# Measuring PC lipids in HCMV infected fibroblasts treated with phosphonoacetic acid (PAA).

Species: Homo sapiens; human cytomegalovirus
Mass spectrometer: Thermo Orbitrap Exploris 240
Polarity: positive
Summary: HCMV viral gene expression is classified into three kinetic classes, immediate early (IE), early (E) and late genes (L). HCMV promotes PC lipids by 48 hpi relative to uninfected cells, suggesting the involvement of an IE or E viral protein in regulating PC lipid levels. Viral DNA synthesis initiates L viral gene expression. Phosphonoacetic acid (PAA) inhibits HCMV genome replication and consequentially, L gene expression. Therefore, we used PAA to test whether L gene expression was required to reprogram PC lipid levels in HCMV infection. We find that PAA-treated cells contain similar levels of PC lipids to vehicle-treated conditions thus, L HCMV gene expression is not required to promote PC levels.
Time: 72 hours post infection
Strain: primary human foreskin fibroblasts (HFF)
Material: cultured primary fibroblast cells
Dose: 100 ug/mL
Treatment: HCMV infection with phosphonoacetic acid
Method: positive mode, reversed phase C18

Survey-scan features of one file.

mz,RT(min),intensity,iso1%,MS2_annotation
335.106,1.62,1.0e6,17,
213.025,1.97,1.0e6,6,
217.019,1.97,1.0e6,5,
319.033,1.97,8.3e5,-,
231.035,2.00,1.2e6,3,
347.064,2.07,1.3e6,14,
375.096,2.12,8.3e5,16,
304.300,2.15,2.8e6,23,C21H38N+
273.091,2.53,1.2e6,-,
332.331,3.18,1.1e6,-,C23H42N+
513.842,4.26,3.3e6,16,
502.293,4.26,1.8e6,28,
485.811,4.26,1.1e6,-,
315.174,4.42,1.5e6,25,C23H23O+
496.340,4.62,9.8e6,27,LPC 16:0; C24H50NO7P [M+H]+
504.308,4.65,9.7e5,-,LPE 20:3; C25H46NO7P [M+H]+
480.308,4.67,1.7e6,28,LPE 18:1; C23H46NO7P [M+H]+
522.355,4.68,8.3e6,30,LPC 18:1; C26H52NO7P [M+H]+
530.324,4.76,9.5e5,26,LPE 22:4; C27H48NO7P [M+H]+
371.101,4.76,9.1e5,23,
355.282,4.84,1.0e6,-,
311.098,4.89,2.1e6,-,
237.079,4.89,9.5e5,-,
385.347,4.99,1.3e6,28,
532.340,5.05,1.1e6,30,LPE 22:3; C27H50NO7P [M+H]+
508.376,5.07,9.0e5,28,
482.324,5.13,1.9e6,29,
524.371,5.16,7.9e6,26,LPC 18:0; C26H54NO7P [M+H]+
353.266,5.16,9.8e5,25,
282.279,5.23,1.9e6,18,C18H36NO+
391.342,5.32,2.1e6,27,
413.324,5.34,9.9e6,24,
450.415,5.34,1.3e6,24,
492.462,5.34,1.2e6,30,
256.263,5.36,1.5e7,17,C16H34NO+
439.339,5.44,1.8e6,24,
311.098,5.45,3.9e6,-,
388.182,5.47,1.2e6,20,
237.079,5.52,3.7e6,-,
434.170,5.52,3.3e6,30,
317.305,5.52,1.6e6,26,
385.117,5.52,1.0e6,24,
339.287,5.53,7.3e6,18,
729.564,5.53,1.1e6,55,
284.295,5.58,1.5e7,19,
365.303,5.63,5.0e6,20,
755.580,5.63,2.3e6,40,
381.298,5.65,3.2e6,29,
343.321,5.65,1.5e6,-,
341.305,5.65,1.4e6,-,C21H41O3+
771.575,5.66,1.0e6,60,
415.272,5.68,1.2e6,-,
506.384,5.76,1.4e6,-,
441.355,5.76,1.4e6,-,
413.266,5.77,2.4e7,-,
429.240,5.82,7.1e6,-,
414.270,5.82,6.6e6,-,
805.550,5.84,3.5e6,-,
466.380,5.85,1.9e6,-,
462.201,5.93,3.6e6,31,
385.117,5.93,1.6e6,-,
371.316,5.95,2.4e6,30,Di(2-ethylhexyl) adipate; C22H42O4 [M+H]+
237.079,5.95,1.2e6,-,
508.188,5.95,1.1e6,-,
492.404,5.97,6.0e7,33,
478.389,5.97,5.0e7,30,C29H52NO4+
798.588,5.97,6.9e6,55,
435.322,5.97,3.2e6,35,
367.318,5.97,1.7e6,-,
757.595,5.97,1.5e6,35,
261.148,5.97,1.3e6,-,
490.389,5.97,8.8e5,-,
464.373,5.98,2.4e7,33,C28H50NO4+
1153.719,5.98,4.0e6,63,
819.517,5.98,2.4e6,56,
806.553,5.98,8.5e5,-,
391.284,6.00,1.6e8,28,
450.358,6.00,3.9e7,31,C27H48NO4+
803.543,6.00,2.4e7,50,
279.159,6.00,9.5e6,17,
1175.701,6.00,2.2e6,70,
1197.684,6.00,9.8e5,62,
430.243,6.01,2.2e6,-,
576.417,6.03,1.4e6,-,
590.433,6.06,1.9e6,44,
338.342,6.08,9.8e6,22,
489.313,6.08,1.4e6,-,C29H46O4P+
650.475,6.11,1.0e6,34,PC 26:0; C34H68NO8P [M+H]+
366.373,6.13,4.4e6,27,
776.580,6.13,1.7e6,38,
1249.739,6.21,1.3e6,69,
1227.757,6.21,1.0e6,64,
676.491,6.22,1.6e6,39,C36H71NO8P+
838.559,6.24,2.3e6,56,C46H81NO10P+
843.515,6.24,1.5e6,50,
826.544,6.24,8.5e5,50,
857.515,6.32,1.2e6,57,C43H79O13P [M+Na]+
575.503,6.32,1.1e6,34,
852.559,6.33,1.9e6,42,PI 34:2; C43H79O13P [M+NH4]+
881.514,6.35,1.0e6,63,
1046.659,6.37,6.5e6,59,
1024.677,6.37,6.3e6,55,
876.559,6.37,1.9e6,49,
675.543,6.38,1.3e7,44,C37H75N2O6P [M+H]+
697.525,6.38,1.5e6,39,C37H75N2NaO6P+
726.503,6.38,1.2e6,45,
766.559,6.38,9.1e5,43,
902.575,6.43,5.8e6,54,PI 38:5; C47H81O13P [M+NH4]+
907.531,6.43,2.9e6,58,C47H81O13P [M+Na]+
885.548,6.43,1.3e6,62,C47H81O13P [M+H]+
625.519,6.43,1.3e6,-,
929.512,6.43,1.3e6,43,
626.522,6.45,8.9e5,-,
702.507,6.46,2.6e6,44,C38H72NO8P [M+H]+
797.530,6.48,3.6e6,39,
792.575,6.48,3.3e6,53,C42H79O10P [M+NH4]+
775.548,6.48,2.1e6,47,
339.289,6.48,1.9e6,19,
819.514,6.48,1.3e6,48,
678.507,6.49,2.5e7,40,PC 28:0; C36H72NO8P [M+H]+
701.559,6.49,1.8e7,41,SM 34:2;O2; C39H77N2O6P [M+H]+
723.541,6.49,2.6e6,36,
700.489,6.49,1.4e6,42,C36H72NNaO8P+
240.269,6.53,5.5e6,17,C16H34N+
884.607,6.53,3.0e6,47,
862.625,6.53,2.5e6,58,C46H88NO13+
689.559,6.59,7.1e6,39,
854.575,6.59,3.8e6,46,PI 34:1; C43H81O13P [M+NH4]+
859.531,6.59,2.6e6,51,C43H81O13P [M+Na]+
577.519,6.59,2.1e6,41,C37H69O4+
719.569,6.59,1.9e6,45,C39H79N2O7P [M+H]+
837.548,6.59,1.4e6,55,C43H81O13P [M+H]+
729.526,6.59,1.3e6,-,
878.575,6.59,9.0e5,46,C45H85NO13P+
726.504,6.61,2.3e6,47,C38H74NNaO8P+
429.373,6.61,2.0e6,31,C29H49O2+
881.512,6.61,9.6e5,49,
704.522,6.62,4.1e7,41,PC 30:1; C38H74NO8P [M+H]+
266.284,6.65,3.4e6,26,C18H36N+
537.535,6.69,1.1e7,36,
638.656,6.69,7.2e6,44,
880.591,6.69,6.9e6,45,C45H87NO13P+
624.640,6.69,5.0e6,42,
445.120,6.69,4.3e6,40,
462.146,6.69,3.9e6,36,
885.546,6.69,3.9e6,52,C45H83O13P [M+Na]+
603.534,6.69,2.7e6,44,C39H71O4+
863.564,6.69,1.9e6,48,C45H83O13P [M+H]+
596.609,6.69,1.9e6,46,
429.089,6.69,1.5e6,39,
610.624,6.69,1.3e6,35,
907.528,6.69,1.2e6,51,
766.559,6.72,1.0e6,34,C40H81NO10P+
692.522,6.73,5.2e6,41,C37H74NO8P [M+H]+
904.591,6.75,1.1e7,57,PI 38:4; C47H83O13P [M+NH4]+
909.546,6.75,4.8e6,55,
754.538,6.75,4.5e6,48,
627.534,6.75,3.2e6,43,C41H71O4+
887.564,6.75,3.0e6,46,
931.528,6.75,1.3e6,57,
716.522,6.75,1.0e6,49,C39H75NO8P+
730.538,6.77,4.8e7,46,PC 32:2; C40H76NO8P [M+H]+
722.553,6.77,2.8e6,28,
752.520,6.77,2.1e6,51,C40H76NO8P [M+Na]+
738.507,6.77,1.3e6,51,C41H73NO8P+
700.572,6.78,4.1e6,-,HexCer 34:1;O2; C40H77NO8 [M+H]+
733.546,6.80,1.2e6,-,
793.543,6.80,9.0e5,-,
1425.122,6.80,8.7e5,-,
703.574,6.81,3.6e8,44,
725.557,6.81,2.7e7,43,
741.530,6.81,4.3e6,66,
804.552,6.81,2.2e6,50,PC 38:7; C46H78NO8P [M+H]+
1406.141,6.81,2.1e6,100,
1428.124,6.81,1.5e6,78,
1076.842,6.81,1.2e6,66,
1138.755,6.81,1.2e6,73,
726.058,6.83,1.8e6,-,
776.580,6.83,1.2e6,49,
930.606,6.83,1.2e6,56,
718.538,6.85,1.5e7,43,
861.531,6.86,2.5e6,44,
784.510,6.86,1.1e6,62,
492.477,6.89,2.2e6,25,C32H63NO3 [M+H-H2O]+
510.488,6.89,1.2e6,-,Cer 32:1;O2; C32H63NO3 [M+H]+
810.527,6.93,1.2e6,45,
728.520,6.96,5.1e6,42,
864.494,6.96,1.2e6,41,
706.538,6.97,9.3e7,43,
729.591,6.97,4.6e6,48,C41H82N2O6P+
712.488,6.97,1.7e6,39,
736.587,6.97,1.3e6,50,
692.516,6.97,9.0e5,-,
744.494,6.99,9.9e5,38,
240.269,7.02,2.3e7,18,C16H34N+
764.574,7.02,9.3e5,48,
536.503,7.04,3.3e6,-,C34H65NO3 [M+H]+
911.563,7.04,3.0e6,55,C47H85NaO13P+
518.493,7.04,2.9e6,53,C34H64NO2+
887.562,7.04,1.7e6,-,C45H85O13P [M+Na]+
906.606,7.05,1.4e7,48,C47H85O13P [M+NH4]+
882.606,7.05,8.5e6,54,
605.550,7.05,5.0e6,46,C39H73O4+
629.550,7.05,4.3e6,53,
889.580,7.05,3.2e6,53,C47H85O13P [M+H]+
865.579,7.05,2.9e6,39,C45H85O13P [M+H]+
1438.085,7.05,1.3e6,103,
705.591,7.07,3.5e7,43,C39H82N2O6P+
690.507,7.07,7.7e6,41,
812.543,7.07,4.6e6,-,
1237.813,7.07,3.2e6,-,C63H117N2O21+
776.544,7.07,1.7e6,58,C41H78NO10P [M+H]+
1239.821,7.07,1.5e6,-,
1448.071,7.07,1.3e6,72,
1463.085,7.07,8.3e5,-,
754.536,7.09,5.7e7,45,
716.522,7.09,5.1e7,46,C39H75NO8P+
764.522,7.09,3.9e7,48,
756.554,7.09,2.7e7,53,
1464.099,7.09,1.3e7,82,
744.554,7.09,1.3e7,41,C41H78NO8P [M+H]+
717.590,7.09,1.3e7,47,C40H81N2O6P [M+H]+
788.544,7.09,5.5e6,52,PS 36:2; C42H78NO10P [M+H]+
738.505,7.09,4.3e6,37,C39H74NNaO8P+
776.591,7.09,4.2e6,52,
932.622,7.09,4.1e6,41,PI 40:4; C49H87O13P [M+NH4]+
890.510,7.09,3.3e6,49,
786.503,7.09,2.8e6,-,C43H74NNaO8P+
755.038,7.09,1.6e6,-,
792.611,7.09,1.5e6,73,
1486.084,7.09,1.4e6,58,
1476.092,7.09,1.2e6,-,
858.527,7.09,1.1e6,-,
732.553,7.10,1.0e9,44,
369.352,7.10,8.8e6,38,C27H45+
770.509,7.10,6.9e6,36,
762.528,7.10,5.6e6,45,PS 34:1; C40H76NO10P [M+H]+
836.544,7.10,4.7e6,47,PS 40:6; C46H78NO10P [M+H]+
770.569,7.10,4.7e6,44,
794.569,7.10,3.9e6,61,C45H80NO8P [M+H]+
537.507,7.10,2.0e6,-,
762.602,7.10,1.2e6,-,
822.524,7.10,9.5e5,-,
740.522,7.12,4.5e7,40,PE 36:4; C41H74NO8P [M+H]+
1263.830,7.12,1.2e7,78,C65H119N2O21+
814.559,7.12,7.0e6,53,
722.512,7.12,6.4e6,45,C41H73NO7P+
721.557,7.12,5.9e6,31,
1285.813,7.12,2.8e6,85,
762.503,7.12,2.4e6,51,
1472.067,7.12,2.0e6,74,
1496.066,7.12,1.1e6,-,
806.569,7.13,2.2e7,46,
838.559,7.13,3.3e6,53,
972.734,7.13,1.2e6,-,
1498.081,7.13,8.8e5,-,
891.594,7.13,8.5e5,-,
266.284,7.15,1.4e7,17,C18H36N+
908.619,7.15,3.6e6,39,PI 38:2; C47H87O13P [M+NH4]+
1490.116,7.15,3.6e6,105,
524.504,7.15,1.8e6,-,
920.622,7.15,1.6e6,-,PI 39:3; C48H87O13P [M+NH4]+
1514.115,7.15,1.4e6,72,
720.554,7.16,1.2e7,-,C39H79NO8P+
268.300,7.16,2.8e6,-,
790.537,7.18,5.6e6,36,
780.552,7.20,1.1e7,47,C42H80NO8P [M+Na]+
804.551,7.20,4.2e6,42,
797.528,7.20,1.1e6,-,
758.569,7.21,2.4e8,48,PC 34:2; C42H80NO8P [M+H]+
802.607,7.21,1.4e6,50,
916.525,7.21,1.3e6,50,
842.627,7.21,1.1e6,78,
820.525,7.21,1.0e6,-,
826.602,7.21,8.7e5,-,
782.569,7.23,9.2e7,52,
788.519,7.23,3.8e6,46,
1516.130,7.23,2.1e6,76,
1549.109,7.23,8.7e5,-,
766.538,7.24,2.6e7,48,C43H77NO8P+
536.165,7.24,5.7e6,38,
796.525,7.24,1.8e6,-,
1540.131,7.24,1.7e6,68,
832.585,7.26,9.9e6,52,PC 40:7; C48H82NO8P [M+H]+
742.538,7.26,4.6e6,53,C41H77NO8P+
690.543,7.26,3.5e6,45,C38H77NO7P+
790.559,7.28,2.0e7,46,
674.512,7.28,2.2e6,31,
813.546,7.29,2.1e6,-,
526.293,7.29,1.2e6,-,LPE 22:6; C27H44NO7P [M+H]+
803.542,7.31,8.4e5,-,
808.585,7.32,6.2e7,50,
746.569,7.32,6.0e7,45,
731.606,7.32,2.0e7,44,C41H84N2O6P+
502.293,7.32,5.8e6,36,
778.535,7.32,2.8e6,48,
840.575,7.32,2.3e6,52,
692.559,7.34,5.0e6,-,PC O-30:0; C38H78NO7P [M+H]+
830.567,7.34,2.5e6,59,
692.523,7.34,1.6e6,37,
753.588,7.34,1.5e6,43,C41H83N2NaO6P+
770.510,7.36,2.3e6,-,
748.528,7.37,1.3e7,46,
520.509,7.40,4.0e7,39,C34H66NO2+
538.519,7.40,3.7e7,36,
639.640,7.40,9.3e6,49,
625.624,7.40,7.2e6,41,
746.510,7.40,5.6e6,44,C41H74NNaO7P+
560.501,7.40,3.4e6,39,
611.608,7.40,3.3e6,42,
1099.017,7.40,3.1e6,-,
597.593,7.40,2.2e6,42,
582.557,7.40,2.2e6,-,
693.562,7.40,2.1e6,-,
950.778,7.40,1.3e6,53,
576.475,7.40,1.1e6,33,
502.498,7.40,9.9e5,-,
724.527,7.42,4.4e7,47,
794.627,7.42,5.8e6,43,
1200.964,7.42,1.9e6,81,
700.528,7.42,1.7e6,-,
716.559,7.43,6.3e6,50,C40H78NO7P [M+H]+
1342.925,7.43,1.5e6,-,
1132.772,7.43,1.1e6,-,
1508.100,7.43,8.7e5,85,
764.574,7.45,8.2e7,51,
734.569,7.45,8.0e7,46,
750.559,7.45,5.9e7,50,
718.538,7.45,4.4e7,43,
663.453,7.45,4.3e7,46,
772.585,7.45,3.2e7,45,C43H83NO8P+
722.527,7.45,1.5e7,52,
680.480,7.45,1.3e7,50,
736.543,7.45,1.2e7,51,
834.600,7.45,9.0e6,-,PC 40:6; C48H84NO8P [M+H]+
796.585,7.45,5.3e6,49,C45H83NO8P+
740.520,7.45,4.7e6,40,C39H76NNaO8P+
778.589,7.45,2.5e6,36,
707.491,7.45,2.1e6,41,
778.554,7.45,2.0e6,30,
1442.057,7.45,1.2e6,118,
1436.069,7.45,1.1e6,-,
577.519,7.45,9.1e5,-,
775.596,7.45,9.1e5,-,
1070.758,7.45,9.0e5,58,
850.611,7.45,8.6e5,-,
774.544,7.47,5.9e6,64,
816.574,7.47,1.7e6,-,PS 38:2; C44H82NO10P [M+H]+
784.585,7.48,7.7e7,52,
718.574,7.48,2.3e7,41,PC O-32:1; C40H80NO7P [M+H]+
772.525,7.48,3.1e6,45,
1359.848,7.48,1.6e6,59,
757.621,7.48,1.5e6,-,
824.615,7.48,1.4e6,-,
1518.144,7.48,1.4e6,108,
240.269,7.48,1.2e6,-,
625.381,7.48,1.2e6,-,
565.567,7.50,8.7e6,40,C36H73N2O2+
666.687,7.50,7.1e6,36,
835.604,7.50,5.9e6,-,
1265.845,7.50,4.3e6,56,
652.671,7.50,4.3e6,59,
1494.147,7.50,3.3e6,82,
624.640,7.50,2.3e6,-,
742.574,7.50,2.2e6,61,
1478.116,7.50,2.0e6,115,
726.502,7.50,1.8e6,67,
918.542,7.50,1.5e6,-,
805.625,7.50,1.4e6,-,
1569.165,7.50,1.4e6,-,
1484.105,7.50,1.4e6,96,
712.486,7.50,1.3e6,-,
1500.093,7.50,1.1e6,121,
1532.096,7.50,9.4e5,-,
712.528,7.50,8.5e5,-,
750.541,7.51,2.9e7,52,
1544.162,7.51,5.1e6,60,
1510.120,7.51,4.3e6,101,
1337.867,7.51,1.9e6,74,
820.642,7.51,1.7e6,-,
1492.132,7.51,1.1e6,112,
783.637,7.51,9.8e5,-,
760.585,7.53,1.0e9,47,
793.593,7.53,2.8e6,-,
1542.146,7.53,2.4e6,80,
1532.161,7.53,1.5e6,-,
823.604,7.53,1.3e6,-,
847.690,7.53,9.8e5,-,
744.554,7.55,6.8e7,45,
1520.162,7.55,3.3e7,82,
1504.130,7.55,6.9e6,111,
798.540,7.55,4.0e6,42,
804.622,7.55,2.1e6,-,
1526.115,7.55,1.9e6,100,
1488.102,7.55,1.8e6,-,
603.535,7.55,1.2e6,-,
768.589,7.56,1.3e7,52,
792.554,7.56,1.0e7,49,
766.536,7.56,4.3e6,41,
1571.181,7.56,2.6e6,-,
